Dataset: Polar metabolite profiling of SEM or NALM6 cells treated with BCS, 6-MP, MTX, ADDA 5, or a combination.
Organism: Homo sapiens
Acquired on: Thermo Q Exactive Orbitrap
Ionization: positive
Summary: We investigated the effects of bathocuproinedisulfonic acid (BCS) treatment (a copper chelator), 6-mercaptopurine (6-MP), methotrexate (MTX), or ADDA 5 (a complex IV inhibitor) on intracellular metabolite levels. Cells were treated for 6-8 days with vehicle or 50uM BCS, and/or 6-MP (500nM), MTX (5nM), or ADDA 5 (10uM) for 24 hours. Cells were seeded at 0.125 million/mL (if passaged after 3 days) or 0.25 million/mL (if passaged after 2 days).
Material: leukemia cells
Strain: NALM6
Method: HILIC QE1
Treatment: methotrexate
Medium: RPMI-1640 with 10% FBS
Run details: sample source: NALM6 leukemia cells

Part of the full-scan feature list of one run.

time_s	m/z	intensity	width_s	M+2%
96	97.076	1.2e6	6	-
96	137.082	1.1e6	13	-
98	118.086	3.5e6	16	-
98	75.055	1.3e6	19	-
99	123.079	2.1e6	7	-
101	74.096	8.2e6	10	-
101	102.127	3.2e6	35	-
106	269.099	9.5e6	19	4
106	339.288	1.4e6	10	-
108	904.589	8.8e6	11	25
108	838.557	2.5e6	11	-
108	836.542	2.3e6	13	-
108	814.558	2.1e6	13	20
108	902.573	2.0e6	11	-
108	788.544	2.0e6	13	-
108	812.543	1.9e6	13	-
108	887.562	1.8e6	11	-
108	577.518	1.6e6	11	-
108	285.094	1.6e6	102	-
109	790.558	4.9e6	13	24
109	627.533	3.5e6	11	-
109	902.392	2.6e6	10	16
109	762.528	2.5e6	13	24
109	663.452	1.2e6	21	-
109	885.365	1.1e6	10	-
111	880.588	1.3e6	13	-
112	832.583	6.9e6	16	-
112	724.526	3.6e6	17	18
112	792.587	3.5e6	14	-
112	836.613	3.3e6	16	-
112	854.568	3.1e6	13	-
112	766.536	2.7e6	16	-
112	752.557	2.2e6	19	-
112	674.286	2.0e6	11	-
112	750.541	1.9e6	17	-
112	654.330	1.8e6	10	-
112	820.618	1.7e6	10	-
112	676.301	1.1e6	10	-
114	760.583	1.0e8	14	13
114	786.599	5.3e7	16	-
114	732.552	5.2e7	14	-
114	758.568	3.5e7	14	-
114	810.598	2.5e7	16	-
114	808.583	2.5e7	16	-
114	782.567	2.5e7	16	-
114	788.613	2.1e7	17	10
114	784.583	2.1e7	16	-
114	442.036	1.3e7	8	10
114	746.603	1.2e7	14	16
114	718.572	1.2e7	14	-
114	768.588	1.0e7	16	-
114	768.551	9.4e6	17	22
114	806.567	7.4e6	16	-
114	794.603	6.9e6	16	-
114	746.567	6.6e6	16	17
114	474.008	6.3e6	11	13
114	834.598	6.0e6	14	-
114	730.537	5.9e6	14	-
114	744.588	5.5e6	14	-
114	796.618	4.9e6	16	-
114	706.537	4.8e6	14	12
114	766.572	4.4e6	16	-
114	830.567	4.4e6	14	-
114	756.552	4.3e6	16	-
114	780.552	4.2e6	16	-
114	772.582	3.6e6	14	-
114	84.509	3.5e6	16	-
114	856.582	3.5e6	14	-
114	716.557	3.2e6	14	-
114	446.991	3.0e6	10	-
114	772.618	2.6e6	16	-
114	84.507	2.4e6	16	-
114	858.597	2.4e6	14	-
114	184.073	2.1e6	25	-
114	718.536	2.0e6	17	-
114	81.394	1.8e6	16	-
114	87.399	1.8e6	16	-
114	774.634	1.6e6	16	-
114	84.620	1.6e6	14	-
114	740.521	1.5e6	19	-
114	748.526	1.5e6	17	-
114	796.582	1.5e6	16	-
114	742.572	1.5e6	11	-
114	466.174	1.3e6	10	-
114	81.393	1.3e6	14	-
114	692.556	1.2e6	13	-
114	87.398	1.2e6	16	-
114	794.566	1.1e6	16	-
114	84.285	1.1e6	14	-
114	754.535	1.1e6	22	-
114	720.550	1.1e6	17	-
114	84.619	1.1e6	16	-
114	462.965	1.1e6	10	-
116	703.573	2.1e7	16	13
116	311.184	1.1e7	10	-
116	720.587	4.4e6	16	13
116	774.597	2.9e6	16	-
116	744.552	2.8e6	21	-
116	239.127	2.7e6	13	-
116	870.994	2.1e6	10	-
116	356.242	1.9e6	10	-
116	384.771	1.8e6	13	-
116	704.523	1.4e6	14	-
116	392.253	1.2e6	11	-
116	538.518	1.2e6	16	-
117	399.249	2.8e6	11	-
117	813.680	1.2e6	38	-
119	393.285	4.2e7	10	3
119	376.258	2.4e7	10	3
119	449.347	1.9e7	11	4
119	434.311	9.0e6	13	-
119	421.316	7.9e6	11	-
119	352.159	5.5e6	10	-
119	701.557	3.5e6	16	-
119	336.325	3.5e6	14	-
119	352.320	3.0e6	13	-
119	675.675	2.0e6	10	-
119	530.287	2.0e6	13	-
119	470.068	1.5e6	11	-
119	275.112	1.5e6	10	-
119	354.336	1.4e6	13	-
119	412.389	1.4e6	14	-
119	380.190	1.2e6	8	-
119	312.325	1.1e6	14	-
119	410.373	1.1e6	13	-
120	338.341	1.6e7	16	3
120	171.137	2.6e6	11	-
120	315.122	2.4e6	13	-
120	327.007	2.2e6	10	-
120	502.292	2.2e6	11	-
120	329.004	1.9e6	10	-
120	460.203	1.6e6	103	-
120	360.180	1.5e6	11	-
120	332.148	1.3e6	13	-
120	550.349	1.3e6	11	-
120	650.438	1.2e6	14	-
120	272.221	1.1e6	10	-
122	335.105	1.1e7	10	5
122	160.042	1.0e7	10	5
122	149.059	9.8e6	13	-
122	264.078	4.2e6	10	35
122	370.046	3.7e6	11	-
122	380.163	3.2e6	11	-
122	243.182	3.1e6	11	-
122	330.053	3.0e6	13	-
122	149.023	2.1e6	51	-
122	544.338	2.0e6	13	-
122	293.195	1.4e6	10	-
122	393.158	1.3e6	16	-
123	226.179	4.4e7	8	-
123	244.190	2.0e7	10	-
123	524.370	6.9e6	17	7
123	176.070	5.3e6	10	-
123	522.354	4.1e6	14	-
123	198.185	3.3e6	11	-
123	357.087	2.1e6	10	-
123	208.169	1.2e6	10	-
123	118.065	1.1e6	16	-
123	163.148	1.1e6	10	-
125	459.067	4.0e6	11	-
125	403.124	3.5e6	11	-
125	163.075	2.6e6	13	-
125	302.243	2.5e6	10	-
125	289.248	2.5e6	10	-
125	180.174	2.4e6	11	-
125	266.172	2.3e6	10	-
125	309.226	2.2e6	10	-
125	450.095	1.7e6	14	-
125	318.053	1.1e6	10	-
127	348.064	5.8e7	13	5
127	228.195	8.8e6	14	-
127	212.164	7.0e6	10	-
127	496.339	6.5e6	14	-
127	74.096	5.9e6	27	-
127	380.036	4.6e6	10	-
127	230.174	3.0e6	8	-
127	320.069	2.0e6	10	-
127	378.074	1.9e6	13	-
127	295.211	1.7e6	8	-
127	431.101	1.6e6	13	-
127	192.138	1.4e6	10	-
127	309.126	1.2e6	8	-
127	494.323	1.2e6	13	-
128	251.185	8.9e6	8	-
128	584.107	2.4e6	8	-
128	368.036	1.5e6	10	-
128	214.180	1.3e6	16	-
130	296.131	3.4e6	102	-
130	336.154	3.1e6	8	-
130	237.169	2.8e6	8	-
130	432.279	2.5e6	8	-
130	343.295	1.8e6	8	-
130	515.068	1.4e6	10	-
130	476.306	1.3e6	8	-
130	529.047	1.3e6	10	-
131	432.085	1.4e7	6	-
131	460.080	9.4e6	8	-
131	388.253	4.6e6	6	-
131	447.096	4.4e6	8	-
131	336.081	3.2e6	8	-
131	405.139	3.1e6	11	-
131	198.148	2.9e6	6	-
131	222.031	2.5e6	6	-
131	222.123	2.3e6	8	-
131	216.195	2.2e6	8	-
131	445.051	1.6e6	8	-
131	269.076	1.3e6	6	-
131	528.179	1.2e6	5	-
133	336.064	2.0e7	10	4
133	398.046	1.2e7	8	11
133	344.227	6.5e6	6	-
133	300.201	5.5e6	6	-
133	338.097	4.1e6	8	-
133	341.097	3.5e6	19	-
133	350.080	3.3e6	8	-
133	431.036	2.7e6	14	-
133	522.080	2.4e6	6	-
133	252.097	2.3e6	10	-
133	419.119	1.9e6	6	-
133	193.143	1.8e6	8	-
133	423.150	1.6e6	6	-
133	327.200	1.4e6	6	-
133	535.021	1.2e6	21	-
133	506.086	1.2e6	8	-
133	322.102	1.1e6	32	-
135	195.076	4.1e7	16	-
135	249.134	6.4e6	11	-
135	283.174	4.5e6	6	-
135	240.063	3.6e6	16	-
135	239.053	3.5e6	16	-
135	248.102	2.8e6	13	-
135	151.086	2.8e6	19	-
135	261.134	2.1e6	10	-
135	239.082	1.5e6	14	-
135	147.055	1.4e6	16	-
135	287.232	1.1e6	10	-
135	818.636	1.1e6	25	-
136	239.065	5.2e8	16	1
136	177.065	6.4e6	16	-
136	241.081	3.6e6	19	-
136	323.086	3.5e6	22	-
136	193.060	1.3e6	10	-
138	404.075	2.0e6	17	-
138	232.107	1.3e6	17	-
138	211.045	1.3e6	17	-
138	171.112	1.1e6	73	-
139	347.081	2.4e6	25	-
139	283.029	2.0e6	21	-
139	261.086	1.1e6	21	-
141	325.102	1.8e7	14	3
141	279.097	4.2e6	30	-
141	212.095	2.0e6	60	-
143	238.082	1.1e7	13	-
144	192.159	1.1e7	14	-
144	124.063	8.1e6	14	-
144	196.096	1.2e6	13	-
144	404.030	1.2e6	17	-
146	366.074	5.9e7	21	4
146	195.122	9.9e6	14	-
146	250.118	6.8e6	22	-
146	388.056	6.1e6	21	-
146	269.112	2.8e6	19	-
146	278.113	1.5e6	25	-
146	184.060	1.4e6	25	-
146	176.081	1.3e6	13	-
146	179.081	1.1e6	25	-
147	137.071	1.8e7	16	-
147	178.097	2.5e6	14	-
147	295.092	1.7e6	27	-
147	237.097	1.7e6	11	-
149	294.053	5.9e6	16	5
149	554.106	2.0e6	27	-
149	206.092	1.9e6	21	-
149	413.125	1.1e6	10	-
150	355.113	2.6e7	14	2
150	377.095	9.1e6	14	-
150	114.091	5.7e6	13	-
150	167.073	3.1e6	11	-
150	139.086	2.7e6	11	-
150	138.078	2.1e6	11	-
150	210.069	1.8e6	13	-
150	221.091	1.3e6	14	-
152	167.081	4.9e8	10	-
152	267.097	2.7e6	16	-
152	358.367	1.2e6	60	-
154	121.076	1.5e7	14	-
154	341.141	4.9e6	11	-
154	168.078	3.7e6	11	-
154	167.075	2.8e6	6	-
154	167.089	2.7e6	16	-
154	190.097	2.6e6	14	-
154	167.071	1.4e6	19	-
154	340.144	1.4e6	10	-
154	236.102	1.1e6	21	-
155	149.071	4.5e7	16	-
155	136.063	6.2e6	13	-
155	167.074	3.6e6	10	-
155	340.113	3.4e6	44	-
155	212.055	3.1e6	22	-
155	120.068	2.7e6	17	-
155	417.020	2.5e6	22	-
155	547.058	2.1e6	37	-
155	138.055	1.2e6	16	-
157	169.097	1.5e7	14	-
157	251.102	6.9e6	17	-
157	227.066	5.5e6	22	-
157	524.096	1.7e6	24	-
157	167.091	1.7e6	14	-
157	153.065	1.4e6	25	-
157	198.095	1.4e6	19	-
160	151.096	6.8e6	13	-
160	125.071	5.3e6	16	-
162	197.092	1.3e7	21	-
162	298.096	7.4e6	14	5
162	266.113	2.9e6	24	-
162	396.085	2.1e6	27	-
162	341.043	2.0e6	17	-
162	189.113	1.7e6	13	-
162	229.070	1.6e6	11	-
162	355.004	1.6e6	19	-
162	168.122	1.4e6	13	-
162	151.050	1.2e6	14	-
162	271.092	1.2e6	38	-
162	283.092	1.2e6	19	-
162	138.091	1.1e6	14	-
163	183.076	1.3e7	13	-
163	214.070	3.6e6	27	-
163	225.086	1.8e6	19	-
163	227.102	1.5e6	32	-
163	199.107	1.2e6	19	-
163	170.044	1.1e6	17	-
165	124.063	8.0e6	14	-
165	268.128	1.9e6	25	-
166	95.060	1.9e6	11	-
168	155.081	4.4e7	8	-
170	111.055	6.8e6	10	-
170	256.092	3.3e6	17	-
170	418.069	1.7e6	21	-
171	79.021	2.4e7	5	-
171	166.097	7.9e6	6	-
171	243.097	2.3e6	16	-
173	186.076	1.1e7	19	-
173	470.031	3.0e6	40	-
173	211.071	2.2e6	16	-
173	212.102	1.5e6	22	-
173	327.118	1.1e6	24	-
173	443.092	1.1e6	22	-
174	232.081	4.5e6	29	-
174	325.102	4.3e6	14	-
174	445.108	3.2e6	38	-
174	297.107	2.8e6	27	-
176	79.021	6.7e7	11	5
176	228.097	2.1e6	13	-
176	394.124	1.2e6	24	-
178	279.058	7.2e6	16	-
178	123.055	5.8e6	11	-
178	257.112	1.5e6	25	-
179	450.932	1.3e7	22	11
179	477.949	9.7e6	29	18
179	313.102	9.4e6	13	-
179	466.906	5.3e6	21	-
179	335.105	5.2e6	30	-
179	141.065	3.9e6	14	-
179	373.123	3.5e6	25	-
179	873.920	2.6e6	21	33
179	382.069	2.4e6	25	-
179	102.055	2.3e6	11	-
179	878.876	1.9e6	14	33
179	240.079	1.9e6	16	-
179	482.904	1.5e6	21	-
179	353.116	1.1e6	29	-
182	83.060	3.4e6	16	-
182	168.065	3.0e6	17	-
182	151.086	1.4e6	33	-
184	257.076	1.5e8	32	-
184	213.086	1.3e7	25	-
184	195.076	1.0e7	22	-
184	232.154	5.1e6	16	-
185	165.065	2.9e6	21	-
187	410.940	2.6e6	24	-
187	177.065	2.3e6	24	-
187	113.071	2.2e6	6	-
187	139.086	1.9e6	16	-
189	445.977	1.2e8	32	12
189	438.059	6.2e6	24	-
189	220.117	4.2e6	30	-
189	185.099	2.3e6	13	-
189	185.080	1.7e6	11	-
189	246.060	1.1e6	30	-
190	185.092	4.8e8	13	-
190	167.081	5.7e7	16	1
190	121.076	3.8e6	17	-
190	120.068	3.5e6	14	-
190	418.960	3.5e6	24	-
190	169.060	1.7e6	14	-
190	193.077	1.2e6	11	-
190	207.073	1.2e6	13	-
190	136.087	1.1e6	29	-
190	257.062	1.1e6	32	-
192	149.071	3.7e7	17	-
